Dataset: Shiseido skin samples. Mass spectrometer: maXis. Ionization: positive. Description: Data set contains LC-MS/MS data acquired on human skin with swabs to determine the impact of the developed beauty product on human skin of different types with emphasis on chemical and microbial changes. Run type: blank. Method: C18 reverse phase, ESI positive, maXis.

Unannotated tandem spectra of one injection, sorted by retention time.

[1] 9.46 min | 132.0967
90.9763; 3493
91.5029; 3198
99.1939; 446
99.5089; 3383
100.0122; 4758
100.3010; 1189
100.6804; 818
109.5134; 3679
132.1007; 9999

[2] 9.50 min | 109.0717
99.5144; 2237
109.0745; 9999

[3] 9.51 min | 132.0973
86.0412; 9999
115.9645; 6069

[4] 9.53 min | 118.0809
118.0851; 9999

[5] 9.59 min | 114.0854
84.2500; 2022
95.0568; 9999

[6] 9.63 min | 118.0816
117.0199; 3513
117.0647; 3122
118.0839; 9999

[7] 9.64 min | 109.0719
108.3033; 511
109.0335; 2472
109.0759; 9999

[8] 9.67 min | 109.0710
99.5116; 9999

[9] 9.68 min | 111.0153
97.5068; 1501
108.5146; 9999

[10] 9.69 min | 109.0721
81.2217; 1191
109.0759; 9999

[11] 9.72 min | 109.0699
78.0754; 9999

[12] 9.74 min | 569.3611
132.9858; 3971
226.9495; 9999
244.9128; 4184
283.2778; 4184
342.7628; 4681
345.1284; 5531
353.7970; 4043
382.9109; 5600
384.2216; 4256
402.7267; 2765
404.7475; 5034
430.9100; 3759
433.1180; 2837
457.2611; 8437
458.2494; 2694
480.7763; 3759
526.4003; 3971
528.9645; 2340

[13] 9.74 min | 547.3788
101.1012; 1784
113.1363; 1465
193.0089; 7826
218.0865; 1350
240.9185; 1236
286.9940; 1601
290.9640; 1282
305.0949; 1899
305.1359; 7094
306.1411; 2632
320.8487; 2197
323.1509; 9999
341.2112; 1167
377.1331; 2289
399.1850; 1487
492.9662; 1556
526.4028; 1350
529.6851; 1648

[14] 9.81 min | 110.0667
100.5106; 4553
106.0137; 4950
108.1572; 900
110.0685; 9999

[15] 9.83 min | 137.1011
78.4397; 2309
125.5536; 457
137.1049; 9999

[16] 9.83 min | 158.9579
90.9744; 9999

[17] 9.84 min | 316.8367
82.9424; 1828
90.9707; 485
95.0475; 3657
95.0840; 4030
140.0690; 3134
148.9322; 2425
190.9653; 3508
236.1644; 410
244.9734; 2536
247.0250; 1455
272.9353; 2500
289.8991; 2425
297.1655; 3769
315.1704; 9999

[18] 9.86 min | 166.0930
80.9480; 2829
124.0851; 9999
148.0869; 3621
149.0854; 2620

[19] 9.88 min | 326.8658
90.9766; 1948
158.9617; 9999
158.9958; 722
159.9696; 1266
176.9719; 861
190.8963; 712
191.9082; 821
201.1306; 673
216.9204; 366
225.0623; 1098
256.8882; 732
260.9515; 752
279.9014; 564
281.9110; 435
282.1525; 613
282.8231; 366
325.2756; 425

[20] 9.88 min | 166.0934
97.0744; 709
108.0057; 1351
124.0869; 3410
149.0784; 1697
166.0941; 9999

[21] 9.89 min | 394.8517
90.9787; 4621
107.9639; 3344
132.9783; 1965
158.9613; 1413
187.0331; 1655
190.8990; 2448
191.9014; 2069
226.9460; 9999
293.0795; 2585
324.3007; 379
379.2254; 655
393.2097; 3896
393.2935; 1655

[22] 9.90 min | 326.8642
90.9763; 7035
140.0448; 326
158.9633; 9999
159.9666; 1012
208.9059; 1898
209.9239; 344
216.9177; 1031
223.0528; 597
227.0827; 2025
283.3094; 1031
284.9035; 1465
285.9171; 1393
300.0796; 1103
309.1236; 904
325.1599; 434
325.2066; 1211
325.3293; 326

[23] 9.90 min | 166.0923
124.0638; 1290
124.0865; 9999
125.0807; 3471
125.1279; 1131
126.0352; 1329
148.0685; 992
148.0898; 2084
149.0778; 1091
163.8644; 1310

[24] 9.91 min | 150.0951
111.0906; 9999
123.1136; 6663
132.9624; 1869
134.0711; 5686
143.1653; 1625

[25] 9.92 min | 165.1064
81.0406; 1295
82.0232; 1716
123.0906; 2861
124.0844; 9999
125.0806; 2228
147.0896; 2108
148.0835; 2951

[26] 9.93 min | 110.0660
97.0094; 9999

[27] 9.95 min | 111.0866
79.0159; 350
88.0065; 378
98.9609; 516
106.0169; 720
111.0905; 9999

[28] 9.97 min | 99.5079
74.9383; 1659
79.0162; 2074
83.9918; 1958
87.0019; 2580
88.0217; 8754
91.1114; 599
94.9398; 1474
97.0081; 7441
97.0282; 9999
97.9633; 2235
98.0067; 8617

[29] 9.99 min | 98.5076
79.0176; 6240
81.9372; 448
87.0038; 9999
88.0221; 9359
88.0667; 897
89.0287; 698
90.9064; 375
90.9469; 1374
96.0078; 4467

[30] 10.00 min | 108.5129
86.0048; 1425
87.0035; 9999
89.9423; 1445
89.9604; 2336
90.9458; 8628
91.1242; 633
96.0129; 7106
97.0286; 3900
98.0136; 6215
99.0073; 1782

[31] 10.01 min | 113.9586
90.9469; 1885
100.0067; 2459
102.0114; 2230
113.9618; 9999
